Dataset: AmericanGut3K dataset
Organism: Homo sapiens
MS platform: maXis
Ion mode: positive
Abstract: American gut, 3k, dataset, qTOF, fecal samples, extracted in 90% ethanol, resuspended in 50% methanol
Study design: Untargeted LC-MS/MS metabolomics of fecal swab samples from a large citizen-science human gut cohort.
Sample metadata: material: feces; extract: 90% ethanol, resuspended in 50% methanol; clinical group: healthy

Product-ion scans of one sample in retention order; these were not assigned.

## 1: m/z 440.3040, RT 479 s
+++ (>25%): 89.060 311.294 312.299 438.507
++ (5-25%): 95.084 111.047 111.120 121.063 133.082 134.069 169.191 176.128 177.119 188.100 190.030 244.048 249.259 267.268 268.271 269.266 283.180 301.245 377.193 420.360 423.182 438.183 438.313

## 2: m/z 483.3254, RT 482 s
+++ (>25%): 483.330
++ (5-25%): 83.089 87.048 97.099 99.122 117.088 125.132 126.129 134.094 140.151 145.095 155.182 194.816 209.228 217.018 226.103 229.159 239.145 267.108 294.101 313.274 323.246 393.363 393.385 395.422 413.345 424.222 464.536 480.302 480.511 480.553
+ (<5%): 275.179 481.552 481.732

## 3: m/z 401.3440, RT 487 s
+++ (>25%): 85.102 95.050 95.085 123.120 139.151 147.116 149.094 161.098 171.114 176.114 183.099 187.142 216.184 229.195 230.199 231.169 239.226 247.247 253.197 283.280 287.275 317.285 339.261 341.783 346.159 377.337 383.316 399.221 399.267

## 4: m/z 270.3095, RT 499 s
+++ (>25%): 139.070 151.138 233.222 235.164

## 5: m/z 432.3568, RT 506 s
+++ (>25%): 98.985 432.361
++ (5-25%): 85.095 98.105 99.012 109.102 110.107 116.992 121.099 123.119 140.009 151.072 152.086 159.074 164.084 165.092 173.094 174.095 175.120 176.076 185.130 189.089 191.104 193.114 196.974 197.009 198.989 214.979 217.129 238.055 267.171 283.216 283.259 300.286 414.360 430.294

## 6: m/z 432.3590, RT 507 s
+++ (>25%): 98.984 191.107 432.359
++ (5-25%): 135.075 151.072 152.083 164.081 189.089 190.098 325.300 415.353
+ (<5%): 132.061 167.068 173.087 177.054 203.110 228.998 414.350 416.300

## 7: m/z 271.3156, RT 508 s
+++ (>25%): 99.117 102.094 123.957 165.053 213.140 230.133 252.264 271.316
++ (5-25%): 231.126

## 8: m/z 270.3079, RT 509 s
+++ (>25%): 83.091 85.103 109.102 231.248

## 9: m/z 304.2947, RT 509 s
+++ (>25%): 304.299
++ (5-25%): 80.050
+ (<5%): 91.053 106.085 172.080 178.095 264.970 302.244

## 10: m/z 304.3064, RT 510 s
+++ (>25%): 162.910 245.195 280.841 288.235 302.284

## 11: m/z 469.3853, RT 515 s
+++ (>25%): 469.385
++ (5-25%): 466.535 467.346 467.536
+ (<5%): 109.096 121.101 126.022 128.019 165.167 168.087 176.950 177.125 192.042 203.104 205.159 231.212 242.247 247.116 260.093 262.107 270.984 290.135 313.267 323.272 324.114 324.353 330.163 347.225 401.256 409.394 421.325 435.249 448.764 466.316 466.444 467.294

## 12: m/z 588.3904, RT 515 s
+++ (>25%): 227.199 588.385
++ (5-25%): 95.084 133.083 173.154 175.131 227.159 228.202 255.236 339.329 465.132 558.019 585.438 585.489 585.913 586.053 586.431
+ (<5%): 86.106 87.043 117.090 137.132 222.157 233.180 265.169 268.999 291.152 311.297 321.285 348.256 400.332 403.303 411.983 467.371 491.367 567.441 576.937

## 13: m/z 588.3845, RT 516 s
+++ (>25%): 227.198 588.387
++ (5-25%): 85.103 117.089 173.157 175.132 228.206 233.177 309.284 558.003 586.052 586.412
+ (<5%): 89.061 115.112 121.103 123.109 156.137 174.155 199.168 211.035 229.213 255.225 287.928 311.301 344.866 345.344 352.253 366.262 405.380 458.301 465.395 476.002 557.042 560.836 572.477 585.894

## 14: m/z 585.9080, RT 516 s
+++ (>25%): 227.200 228.206 585.906
++ (5-25%): 87.972 101.068 117.088 122.112 144.095 160.118 171.135 173.140 175.134 185.115 200.177 233.172 255.228 268.834 283.265 308.232 311.289 323.211 345.252 345.338 377.222 403.397 420.798 438.724 441.284 553.307 583.320 583.412 583.877

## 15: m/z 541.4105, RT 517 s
+++ (>25%): 142.028 227.200 541.406
++ (5-25%): 87.046 115.076 117.091 131.084 135.080 135.115 175.135 177.088 177.110 200.118 214.886 215.140 215.182 257.265 265.245 265.994 268.993 283.281 287.201 300.289 311.216 311.302 352.220 359.287 398.375 421.332 429.298 493.420 495.383 538.288 538.351 539.444 539.538

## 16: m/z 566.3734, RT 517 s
+++ (>25%): 227.201 566.373
++ (5-25%): 89.059 228.205 310.311 311.291 563.332
+ (<5%): 99.080 105.070 116.056 119.083 178.114 187.146 189.167 191.162 203.143 214.112 255.228 263.237 291.203 309.195 309.273 469.321 476.370 507.549 524.413 541.376 563.599 564.386 564.549

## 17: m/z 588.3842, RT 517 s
+++ (>25%): 227.198 588.387
++ (5-25%): 115.114 117.092 173.153 175.129 228.201 255.229 311.293 352.246 465.408 504.356 585.910 586.050
+ (<5%): 109.102 157.121 171.140 189.113 189.159 199.168 232.190 233.172 234.165 247.235 261.199 283.270 301.038 316.940 334.242 349.247 379.344 390.347 457.227 575.543 577.397 586.416

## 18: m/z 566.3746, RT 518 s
+++ (>25%): 227.200 566.375
++ (5-25%): 228.205 282.275 310.310 311.307
+ (<5%): 95.087 123.119 182.110 190.930 199.166 278.282 283.268 289.163 314.260 327.340 335.254 358.095 363.284 518.346 528.500 545.499 550.031 552.199 563.342 563.388 563.473 563.898 564.387 564.549

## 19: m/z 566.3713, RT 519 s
+++ (>25%): 566.371
++ (5-25%): 227.202 228.202 283.266 310.311
+ (<5%): 117.087 133.087 153.129 171.118 172.121 227.070 228.166 233.183 236.151 255.232 282.278 284.257 290.249 299.300 301.200 309.329 311.291 325.302 405.341 426.766 437.264 447.394 452.114 547.420 563.388 563.893 564.320

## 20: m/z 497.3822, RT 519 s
+++ (>25%): 494.567 495.569 497.378
++ (5-25%): 97.098 98.984 132.078 213.101 362.867 381.350 428.880 482.460 494.526 495.401
+ (<5%): 123.114 137.003 155.007 161.078 228.224 239.151 267.181 270.322 303.826 309.321 317.326 319.336 354.143 431.479 438.928 457.342 465.398 467.395 491.714 493.398 493.502 495.262 495.364

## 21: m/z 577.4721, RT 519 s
+++ (>25%): 339.325 340.329
++ (5-25%): 109.101 177.116 341.331 352.250 389.339 405.378 559.471 560.469 561.477 575.392 577.470
+ (<5%): 83.086 89.056 449.378 557.459

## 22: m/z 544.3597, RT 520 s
+++ (>25%): 227.200 544.360
++ (5-25%): 81.056 111.088 137.129 157.100 183.167 187.113 221.142 228.206 233.178 277.993 301.706 302.206 359.262 379.951 387.215 429.280 459.307 502.170 514.049 527.491 530.161 541.543 542.382
+ (<5%): 117.090 243.164 285.236 383.335 413.340 475.487 524.385 541.461

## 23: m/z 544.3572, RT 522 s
+++ (>25%): 544.360
++ (5-25%): 117.093 122.952 133.100 142.056 183.174 199.099 199.165 222.033 227.208 228.204 240.892 283.263 305.277 311.309 331.178 371.235 378.336 467.097 469.151 475.263 476.219 541.414
+ (<5%): 113.059 215.101 260.104 328.111 365.313 384.278 429.330 447.283

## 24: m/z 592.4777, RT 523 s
+++ (>25%): 199.168 227.200 592.482
++ (5-25%): 171.139 175.132 200.173 201.176 226.087 228.203 255.234 277.219 310.311 311.291 312.312 352.244
+ (<5%): 99.080 157.121 279.230 311.320 425.278 572.455

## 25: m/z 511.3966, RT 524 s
+++ (>25%): 508.544 509.553 511.401
++ (5-25%): 89.054 98.982 109.104 142.029 177.114 183.174 183.211 227.196 241.093 256.262 283.265 369.343 431.349 464.437 473.566 508.354 508.468 508.489 509.378 509.500
+ (<5%): 482.818 492.498

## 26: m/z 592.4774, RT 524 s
+++ (>25%): 171.139 199.172 227.196 255.229 310.312 334.241 592.472
++ (5-25%): 87.044 89.058 115.074 115.113 167.060 174.139 203.097 207.198 214.164 227.070 231.173 255.189 256.242 269.130 272.247 286.054 291.225 294.246 309.329 311.292 352.243 367.280 421.315 543.346 572.474 584.700 588.888 589.393 590.404

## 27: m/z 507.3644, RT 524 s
+++ (>25%): 507.367
++ (5-25%): 85.099 98.983 111.116 118.093 121.101 142.025 176.152 197.075 232.156 247.168 254.226 339.324 351.258 366.234 369.345 445.993 446.398 452.393 454.834 465.374 487.427 504.300 505.374
+ (<5%): 327.133 393.043 504.418

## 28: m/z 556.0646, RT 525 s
+++ (>25%): 553.407 554.418
++ (5-25%): 81.032 101.096 108.085 117.090 146.111 175.133 185.116 199.112 215.146 227.201 233.175 235.176 244.160 255.233 291.222 297.312 311.261 345.243 505.719 539.440 553.272 554.521
+ (<5%): 109.100 145.100 171.139 190.895 239.110 245.109 251.188 359.303 397.343 409.303 537.668 553.906

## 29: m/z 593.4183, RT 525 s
+++ (>25%): 171.137 255.232 310.311 591.414
++ (5-25%): 87.045 113.095 125.081 142.127 151.097 151.114 169.122 183.081 201.051 223.168 246.181 252.283 252.820 261.107 280.695 283.261 291.223 311.293 312.302 313.238 319.229 327.339 348.919 352.277 353.260 400.356 419.355 476.122 574.382 575.600 590.375 591.474

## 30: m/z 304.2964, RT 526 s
+++ (>25%): 304.300
++ (5-25%): 80.051
+ (<5%): 85.102 158.015 230.079 263.169 302.085

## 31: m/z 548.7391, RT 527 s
+++ (>25%): 108.085 117.091 137.110 171.141 175.131 199.173 204.151 227.200 233.172 291.211
++ (5-25%): 86.097 99.079 115.077 132.088 175.111 177.113 177.158 193.064 213.115 229.075 255.228 298.351 309.276 311.296 339.286 367.209 372.246 381.072 412.268 421.368 490.401 491.313 511.282 533.480 545.872 546.423

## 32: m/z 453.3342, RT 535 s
+++ (>25%): 187.035 453.332
++ (5-25%): 98.982 205.046
+ (<5%): 87.045 116.992 171.139 188.046 206.043 267.168 281.187 284.986 313.279 329.168 417.175 435.367 436.346

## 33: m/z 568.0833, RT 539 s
+++ (>25%): 117.090 233.176 310.308
++ (5-25%): 85.105 99.079 115.081 133.086 134.072 146.111 169.096 175.130 176.144 177.115 189.149 204.151 227.203 234.861 253.212 281.294 282.276 283.273 291.210 299.310 309.234 311.309 350.266 377.203 445.471 510.524 523.398 529.507 565.366 565.573 566.463 566.517 566.570

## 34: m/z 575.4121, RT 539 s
+++ (>25%): 117.090 175.132 186.124 233.178
++ (5-25%): 81.034 108.087 111.083 118.092 120.079 135.103 161.818 206.136 215.143 234.178 244.171 254.856 255.232 273.188 277.216 279.229 291.223 311.292 313.199 349.269 360.250 371.238 375.201 381.337 384.749 407.301 457.266 555.278 559.471 561.493 573.042 575.420

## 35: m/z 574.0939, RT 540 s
+++ (>25%): 117.092 146.119 175.131 186.121 215.146 244.163
++ (5-25%): 81.033 83.087 103.079 109.100 135.107 157.122 195.149 227.042 231.188 233.176 235.178 252.235 253.847 255.156 255.227 258.190 273.097 273.182 280.071 291.242 302.208 313.199 334.235 407.296 408.343 447.290 457.446 571.061 571.415 572.023

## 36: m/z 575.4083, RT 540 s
+++ (>25%): 117.090 175.133 233.176
++ (5-25%): 81.033 87.047 97.062 98.986 101.103 115.075 118.093 138.090 157.124 159.118 161.133 166.128 176.136 179.144 186.126 215.067 215.150 227.197 244.166 273.166 273.253 333.287 352.263 395.364 428.899 439.360 462.354 498.441 543.472 561.480 572.424 573.365 575.414

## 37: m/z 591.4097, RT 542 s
+++ (>25%): 117.089 157.119 227.196 229.207 255.236 256.234 310.309 311.310 352.254 420.238 585.023 587.889 588.546 588.885 589.389 589.739 591.417
++ (5-25%): 99.078 161.120 165.058 183.169 186.122 197.112 231.203 273.189 297.235 302.207 331.272 341.022 354.302 429.327 476.305 527.090 572.455 583.027 583.092

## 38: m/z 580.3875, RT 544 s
+++ (>25%): 580.388
++ (5-25%): 117.091 227.202 273.193 324.298
+ (<5%): 81.032 87.047 98.985 141.130 204.140 244.167 255.231 282.277 299.308 310.307 311.291 327.340 351.226 371.232 405.378 418.298 435.353 515.765 525.465 543.481 558.745 577.481 577.912 578.409

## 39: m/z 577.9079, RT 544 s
+++ (>25%): 81.033 117.089 157.102 163.153 175.130 186.125 199.153 227.202 228.202 233.175 244.161 255.157 255.229 259.846 280.261 282.274 299.303 302.213 324.295 389.252 557.465 559.479 561.490 575.376 575.416 576.364
++ (5-25%): 85.066 261.167 267.168

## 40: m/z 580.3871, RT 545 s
+++ (>25%): 580.388
++ (5-25%): 99.079 117.091 133.102 186.124 227.196 228.204 244.159 247.833 255.233 273.189 282.279 296.274 299.252 299.307 310.299 324.295 561.486 564.537 577.909 578.410
+ (<5%): 215.142 248.167 263.239 302.710 331.226 443.398 464.893 523.424 561.349 561.433 562.498
